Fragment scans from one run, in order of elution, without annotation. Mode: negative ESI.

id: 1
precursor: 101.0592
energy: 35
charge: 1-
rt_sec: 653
* 56.9943 -> 100
* 60.9915 -> 62
* 99.0414 -> 8
* 101.0590 -> 82
END

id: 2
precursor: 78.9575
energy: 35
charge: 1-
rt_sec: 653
* 62.9626 -> 1
* 78.9574 -> 100
END

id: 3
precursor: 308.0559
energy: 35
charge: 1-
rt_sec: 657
* 78.9575 -> 17
* 96.9679 -> 100
* 166.0526 -> 12
END

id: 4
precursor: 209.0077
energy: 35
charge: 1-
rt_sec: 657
* 75.0072 -> 3
* 87.0071 -> 4
* 121.0277 -> 100
* 122.0311 -> 2
* 147.0071 -> 19
* 165.0175 -> 27
* 190.9969 -> 4
END

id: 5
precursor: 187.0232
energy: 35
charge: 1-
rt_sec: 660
* 53.0813 -> 5
* 61.9107 -> 5
* 83.8651 -> 7
* 85.0123 -> 7
* 88.9864 -> 63
* 99.0434 -> 50
* 107.9890 -> 6
* 115.0384 -> 8
* 125.0226 -> 100
* 125.0953 -> 23
* 137.9388 -> 9
* 143.0697 -> 16
* 187.0241 -> 8
END

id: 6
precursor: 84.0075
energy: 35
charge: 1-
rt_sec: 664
* 60.2557 -> 100
* 60.6924 -> 81
* 75.1248 -> 84
END

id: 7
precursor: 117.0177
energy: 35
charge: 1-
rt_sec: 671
* 60.9915 -> 9
* 72.9679 -> 3
* 73.0279 -> 100
* 99.0071 -> 9
* 99.9242 -> 3
* 117.0177 -> 24
END

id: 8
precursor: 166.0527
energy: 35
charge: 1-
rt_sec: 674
* 68.9941 -> 11
* 79.9557 -> 37
* 80.9635 -> 4
* 94.9791 -> 5
* 122.0311 -> 1
* 122.9657 -> 2
* 140.9764 -> 1
* 166.0526 -> 100
END

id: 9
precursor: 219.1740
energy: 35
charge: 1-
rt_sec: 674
* 78.9573 -> 1
* 219.1740 -> 100
END

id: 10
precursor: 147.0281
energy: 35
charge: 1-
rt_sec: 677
* 59.0126 -> 32
* 85.0280 -> 100
* 87.0074 -> 92
* 113.9243 -> 26
* 129.0177 -> 33
* 147.0285 -> 98
END

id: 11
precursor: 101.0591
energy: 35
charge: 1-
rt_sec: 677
* 56.9942 -> 100
* 60.9915 -> 55
* 99.0411 -> 5
* 101.0591 -> 73
END

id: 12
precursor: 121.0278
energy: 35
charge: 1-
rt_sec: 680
* 93.0330 -> 12
* 94.9913 -> 7
* 108.0201 -> 3
* 112.8815 -> 1
* 121.0278 -> 100
END

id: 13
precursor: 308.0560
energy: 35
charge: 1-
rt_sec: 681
* 78.9574 -> 17
* 96.9679 -> 100
* 166.0525 -> 10
END

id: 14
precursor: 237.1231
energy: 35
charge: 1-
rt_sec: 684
* 58.0145 -> 2
* 78.9574 -> 25
* 96.9676 -> 3
* 131.0803 -> 2
* 158.8914 -> 7
* 159.8921 -> 13
* 166.0523 -> 32
* 183.0300 -> 3
* 193.1335 -> 13
* 218.9079 -> 5
* 237.1231 -> 100
END

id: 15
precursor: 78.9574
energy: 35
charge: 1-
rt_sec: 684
* 60.9915 -> 1
* 78.9574 -> 100
END

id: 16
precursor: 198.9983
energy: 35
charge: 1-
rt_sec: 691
* 58.9923 -> 20
* 68.0126 -> 3
* 68.9941 -> 27
* 78.9574 -> 24
* 112.0020 -> 2
* 127.0131 -> 30
* 128.9951 -> 100
* 146.9857 -> 13
* 155.0086 -> 2
* 176.9400 -> 3
* 181.1329 -> 2
END

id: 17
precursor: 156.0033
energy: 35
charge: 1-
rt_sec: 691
* 59.0122 -> 2
* 68.0238 -> 100
* 78.9573 -> 7
* 90.9697 -> 31
* 112.0134 -> 13
* 112.0387 -> 18
END

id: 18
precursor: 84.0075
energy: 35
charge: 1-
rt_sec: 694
* 56.7336 -> 76
* 57.1926 -> 100
* 69.6224 -> 87
* 70.1945 -> 80
* 73.1409 -> 80
END

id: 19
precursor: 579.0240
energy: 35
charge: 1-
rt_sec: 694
* 78.9573 -> 96
* 96.9679 -> 39
* 111.0183 -> 69
* 158.9237 -> 100
* 164.9934 -> 2
* 174.9788 -> 3
* 176.9349 -> 3
* 192.9892 -> 10
* 210.9997 -> 7
* 236.9782 -> 3
* 254.9899 -> 23
* 272.9554 -> 31
* 280.0212 -> 3
* 290.9660 -> 7
* 305.0153 -> 14
* 323.0278 -> 20
* 384.9825 -> 22
* 402.9933 -> 28
END

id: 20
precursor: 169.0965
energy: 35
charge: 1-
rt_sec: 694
* 78.9574 -> 12
* 110.8796 -> 8
* 125.0958 -> 18
* 134.1600 -> 8
* 142.1223 -> 11
* 149.1945 -> 9
* 169.0972 -> 100
END

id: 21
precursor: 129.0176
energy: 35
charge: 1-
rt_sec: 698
* 58.9923 -> 30
* 68.9941 -> 25
* 85.0278 -> 100
* 86.0311 -> 3
* 129.0171 -> 8
END

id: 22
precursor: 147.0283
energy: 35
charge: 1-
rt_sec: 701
* 77.9109 -> 32
* 85.0279 -> 95
* 87.0070 -> 100
* 114.0770 -> 37
* 120.0651 -> 46
* 128.9793 -> 38
* 129.0175 -> 88
* 140.9024 -> 37
* 147.0281 -> 96
END

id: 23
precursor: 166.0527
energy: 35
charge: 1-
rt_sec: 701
* 60.9915 -> 1
* 68.9941 -> 10
* 79.9557 -> 36
* 80.9635 -> 3
* 122.0231 -> 4
* 122.9657 -> 3
* 140.9764 -> 1
* 166.0525 -> 100
END

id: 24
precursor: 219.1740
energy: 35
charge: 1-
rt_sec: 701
* 78.9573 -> 1
* 219.1740 -> 100
END

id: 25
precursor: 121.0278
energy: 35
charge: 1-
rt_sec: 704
* 93.0329 -> 12
* 94.9913 -> 8
* 108.0199 -> 3
* 121.0278 -> 100
END

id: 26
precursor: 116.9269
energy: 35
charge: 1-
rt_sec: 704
* 60.9915 -> 2
* 72.9681 -> 1
* 73.0279 -> 5
* 99.0071 -> 1
* 99.9241 -> 17
* 116.9268 -> 100
END

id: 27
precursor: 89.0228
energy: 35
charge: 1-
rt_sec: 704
* 59.0123 -> 2
* 60.8966 -> 1
* 60.9915 -> 4
* 71.0122 -> 2
* 73.0097 -> 2
* 89.0228 -> 100
END

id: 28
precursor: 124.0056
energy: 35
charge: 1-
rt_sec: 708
* 79.9556 -> 54
* 124.0053 -> 100
END

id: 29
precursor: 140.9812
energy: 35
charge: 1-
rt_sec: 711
* 74.9921 -> 7
* 78.9574 -> 3
* 97.9294 -> 2
* 112.9864 -> 56
* 113.9896 -> 2
* 140.9812 -> 100
END

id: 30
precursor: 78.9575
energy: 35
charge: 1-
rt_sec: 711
* 60.9915 -> 1
* 78.9574 -> 100
END

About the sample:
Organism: Mus musculus
Acquired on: Thermo Q Exactive Orbitrap
Sample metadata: health: diabetic pregnancy (hyperglycemic); time: embryonic day 10; treatment: 13C-glucose infusion of dam for 3 hours; genotype: Akita diabetic dam; material: fetal heart
Title: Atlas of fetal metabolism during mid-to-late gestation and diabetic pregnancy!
